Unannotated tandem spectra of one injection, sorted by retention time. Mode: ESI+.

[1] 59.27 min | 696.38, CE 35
312.36 (100)
599.14 (97)
607.47 (86)
679.44 (82)
518.17 (70)
629.45 (61)
453.11 (56)
534.49 (47)
469.26 (46)
670.96 (46)

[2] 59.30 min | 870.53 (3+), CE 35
1134.08 (100)
845.43 (99)
1000.43 (76)
664.37 (36)
1198.68 (34)
733.33 (34)
535.39 (33)
1069.54 (32)
1144.81 (32)
610.41 (27)

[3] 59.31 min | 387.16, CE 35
225.03 (100)

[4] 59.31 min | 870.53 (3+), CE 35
1134.16 (100)
877.56 (65)
664.27 (49)
802.51 (48)
845.25 (47)
931.77 (47)
1198.44 (38)
1000.51 (36)
1336.48 (29)
1465.88 (27)

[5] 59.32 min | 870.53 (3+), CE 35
845.58 (100)
1134.21 (88)
733.46 (48)
802.47 (45)
1000.67 (43)
1465.72 (42)
1198.63 (39)
610.39 (38)
535.40 (38)
664.38 (37)

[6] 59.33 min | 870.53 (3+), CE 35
845.63 (100)
1134.64 (49)
733.62 (43)
1133.97 (38)
802.54 (34)
535.38 (32)
610.38 (30)
1001.11 (28)
931.41 (22)
664.49 (22)

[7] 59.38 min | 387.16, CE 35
225.04 (100)

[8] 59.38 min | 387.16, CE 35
226.05 (100)
225.06 (56)

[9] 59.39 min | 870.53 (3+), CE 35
845.43 (100)
1465.74 (87)
1198.57 (59)
840.14 (58)
1134.17 (48)
725.53 (46)
802.36 (39)
1000.41 (36)
738.64 (32)
574.86 (32)

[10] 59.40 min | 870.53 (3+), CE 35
845.61 (100)
1134.17 (43)
1000.84 (42)
1134.82 (36)
733.57 (31)
802.44 (28)
535.37 (28)
931.63 (25)
664.37 (24)
610.45 (23)

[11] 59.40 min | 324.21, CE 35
268.13 (100)
212.03 (3)

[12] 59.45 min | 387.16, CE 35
225.08 (100)

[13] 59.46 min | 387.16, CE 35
226.11 (100)
225.16 (60)

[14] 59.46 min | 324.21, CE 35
268.14 (100)
212.06 (3)

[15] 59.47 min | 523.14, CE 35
505.25 (100)
481.99 (96)
504.46 (65)
436.43 (38)
501.09 (30)
508.65 (29)
465.37 (28)
309.25 (26)
442.68 (24)
460.11 (24)

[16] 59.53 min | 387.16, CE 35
226.06 (100)
225.07 (58)
370.25 (5)

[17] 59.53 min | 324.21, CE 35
268.15 (100)
211.99 (3)

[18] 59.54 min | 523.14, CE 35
504.84 (100)
436.21 (46)
369.82 (37)
493.48 (20)
309.00 (19)
386.86 (18)
419.45 (18)
505.63 (18)
342.92 (18)
375.04 (15)

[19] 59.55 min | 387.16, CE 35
227.13 (100)
225.10 (78)
226.03 (62)
371.06 (24)
312.94 (4)
353.22 (4)
372.00 (4)
329.20 (3)

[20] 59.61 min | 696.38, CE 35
678.30 (100)
516.34 (75)
454.18 (55)
453.54 (47)
639.46 (45)
673.12 (36)
510.32 (32)
667.21 (31)
651.68 (31)
440.12 (27)

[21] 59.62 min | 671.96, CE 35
509.64 (100)
653.17 (62)
467.10 (46)
310.94 (38)
591.03 (38)
569.67 (29)
635.67 (28)
614.54 (26)
415.37 (25)
323.25 (25)

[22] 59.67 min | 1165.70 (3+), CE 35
1140.32 (100)
1336.67 (28)
1184.45 (26)
1145.25 (24)
1175.59 (20)
1442.35 (19)
1575.76 (17)
1042.36 (16)
1970.05 (16)
610.48 (15)

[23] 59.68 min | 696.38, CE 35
678.14 (100)
651.54 (59)
558.43 (47)
516.06 (36)
219.03 (31)
520.31 (26)
534.05 (24)
325.04 (21)
621.51 (19)
682.52 (18)

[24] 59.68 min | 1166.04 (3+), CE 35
1281.90 (100)
1442.88 (92)
908.58 (83)
1548.99 (70)
1603.84 (69)
1144.74 (66)
1240.78 (62)
1042.05 (56)
747.40 (56)
1175.78 (56)

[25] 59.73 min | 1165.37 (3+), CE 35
1576.53 (100)
1442.61 (92)
1014.38 (73)
1069.61 (66)
1411.74 (57)
610.37 (53)
1140.38 (49)
1549.92 (41)
1281.68 (40)
1336.66 (34)

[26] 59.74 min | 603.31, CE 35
346.97 (100)
311.13 (46)
293.12 (11)
328.99 (7)
275.12 (4)

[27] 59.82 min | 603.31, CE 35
346.99 (100)
311.12 (46)
293.07 (9)
329.14 (6)
275.16 (4)

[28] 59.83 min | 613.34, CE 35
566.96 (100)
311.04 (30)
357.00 (18)
356.39 (10)
595.22 (8)
275.00 (6)
387.14 (5)
293.09 (5)

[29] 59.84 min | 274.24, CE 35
255.98 (100)
228.02 (50)
238.08 (44)
246.08 (41)
257.08 (35)
239.07 (20)
225.93 (20)
205.89 (13)
231.99 (12)
129.92 (9)

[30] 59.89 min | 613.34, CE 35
567.04 (100)
311.05 (26)
356.89 (20)
566.43 (9)
595.09 (7)
355.88 (5)
594.48 (4)

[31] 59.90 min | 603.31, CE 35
346.96 (100)
311.06 (37)
293.03 (10)
329.08 (7)
275.09 (4)

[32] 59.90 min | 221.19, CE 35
204.11 (100)
136.05 (16)
162.01 (10)
133.98 (9)
135.00 (8)
148.13 (8)
150.04 (6)
175.87 (5)
120.03 (5)
132.99 (4)

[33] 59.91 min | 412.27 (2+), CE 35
283.96 (100)
266.03 (90)
274.94 (47)
293.05 (28)
311.13 (23)
257.24 (14)
451.26 (8)
203.07 (8)
221.09 (8)
567.09 (7)

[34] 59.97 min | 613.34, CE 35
567.02 (100)
311.03 (38)
356.95 (17)
356.24 (13)
566.42 (12)
349.14 (10)
595.11 (7)
293.06 (5)
387.10 (5)
484.00 (3)

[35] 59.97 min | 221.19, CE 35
204.11 (100)
135.96 (13)
134.10 (9)
162.15 (9)
148.07 (7)
135.01 (6)
150.03 (6)
119.95 (5)
118.90 (4)
178.11 (4)

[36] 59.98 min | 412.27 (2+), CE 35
283.94 (100)
266.04 (80)
274.97 (41)
293.18 (25)
311.06 (23)
257.12 (13)
203.08 (8)
567.09 (7)
451.11 (6)
221.11 (6)

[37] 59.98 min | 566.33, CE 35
294.12 (100)
311.91 (86)
276.07 (29)
309.92 (19)
206.02 (11)
274.13 (5)
292.12 (4)

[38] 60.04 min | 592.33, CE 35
203.19 (100)
294.86 (80)
263.09 (30)
259.03 (26)
312.74 (15)
240.93 (14)
335.22 (14)
365.32 (11)
276.93 (10)
317.13 (9)

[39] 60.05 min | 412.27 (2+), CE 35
283.95 (100)
266.05 (90)
274.95 (43)
293.14 (34)
310.96 (31)
257.12 (13)
203.09 (11)
266.89 (8)
566.90 (8)
221.09 (8)

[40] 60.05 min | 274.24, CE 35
256.09 (100)
238.05 (52)
227.93 (37)
246.22 (32)
226.07 (26)
239.10 (22)
257.09 (17)
205.94 (15)
129.97 (14)
142.96 (12)

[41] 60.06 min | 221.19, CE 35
204.12 (100)
136.10 (16)
162.08 (12)
150.09 (8)
147.95 (7)
176.08 (7)
134.00 (7)
135.11 (6)
119.92 (6)
164.12 (5)

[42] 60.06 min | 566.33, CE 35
294.14 (100)
312.08 (64)
276.02 (28)
310.00 (22)
311.48 (14)
205.88 (9)
292.10 (5)
274.10 (4)
208.15 (3)

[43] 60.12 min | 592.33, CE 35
203.08 (100)
294.95 (73)
258.98 (26)
263.09 (23)
335.15 (16)
365.26 (14)
312.80 (12)
277.07 (10)
299.20 (9)
317.28 (8)

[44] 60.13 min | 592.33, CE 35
203.24 (100)
294.92 (64)
204.32 (58)
258.96 (49)
264.03 (34)
337.05 (27)
262.94 (23)
312.69 (20)
575.36 (18)
296.12 (16)

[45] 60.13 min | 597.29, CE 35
333.11 (100)
341.22 (48)
335.16 (11)
551.27 (9)
537.36 (7)

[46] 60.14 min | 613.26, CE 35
567.08 (100)
349.16 (84)
311.07 (28)
356.99 (26)
356.06 (10)
553.00 (9)
595.34 (8)
577.38 (5)
293.18 (4)
223.04 (4)

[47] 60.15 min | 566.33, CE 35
294.05 (100)
312.01 (76)
276.08 (26)
309.99 (16)
311.39 (16)
205.92 (9)
292.08 (7)
274.01 (6)
547.56 (4)
234.13 (4)

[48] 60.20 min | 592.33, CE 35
203.12 (100)
294.95 (62)
258.92 (20)
335.21 (16)
262.99 (14)
312.86 (13)
240.86 (10)
365.15 (8)
213.14 (6)
347.27 (6)

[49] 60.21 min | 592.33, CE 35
294.97 (100)
204.11 (82)
203.12 (78)
575.13 (48)
295.89 (37)
259.19 (34)
264.11 (34)
241.00 (19)
336.20 (17)
278.20 (17)

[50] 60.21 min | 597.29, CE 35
333.09 (100)
341.14 (20)
335.22 (15)
537.32 (6)
551.31 (4)

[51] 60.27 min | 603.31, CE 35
347.00 (100)
311.08 (43)
293.10 (11)
329.03 (8)
275.13 (5)

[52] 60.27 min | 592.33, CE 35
204.09 (100)
547.54 (47)
295.01 (45)
295.87 (40)
503.36 (37)
575.72 (29)
557.43 (29)
258.60 (27)
336.23 (27)
336.98 (27)

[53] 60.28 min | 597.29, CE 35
333.08 (100)
335.12 (17)
341.14 (10)
579.27 (5)
537.29 (5)
551.34 (3)

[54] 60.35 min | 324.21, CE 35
268.11 (100)
212.09 (3)

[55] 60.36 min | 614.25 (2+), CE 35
358.15 (100)
595.82 (78)
577.97 (38)
518.03 (36)
597.07 (23)
580.25 (22)
551.42 (19)
380.01 (15)
547.06 (13)
385.33 (12)

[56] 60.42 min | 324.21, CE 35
268.13 (100)
212.12 (3)

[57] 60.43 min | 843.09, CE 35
769.43 (100)
824.56 (84)
623.50 (57)
784.34 (55)
552.58 (53)
525.19 (48)
717.39 (48)
305.07 (43)
632.49 (39)
453.45 (36)

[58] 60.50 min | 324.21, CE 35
268.15 (100)

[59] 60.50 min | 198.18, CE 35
82.84 (100)
96.95 (95)
80.83 (59)
120.91 (56)
106.97 (54)
68.91 (54)
94.91 (49)
92.85 (43)
110.90 (37)
113.96 (34)

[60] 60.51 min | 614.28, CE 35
577.85 (100)
571.23 (83)
358.17 (68)
596.11 (61)
524.42 (61)
579.60 (52)
414.21 (47)
366.17 (46)
506.69 (46)
439.48 (46)

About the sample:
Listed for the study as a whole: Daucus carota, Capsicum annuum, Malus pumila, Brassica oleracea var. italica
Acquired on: LTQ-FT (Thermo Fisher Scientific)
Run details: organism: Fragaria x ananassa; isolate: KDRI2022_SE62_KP015; tissue: fruit
Project: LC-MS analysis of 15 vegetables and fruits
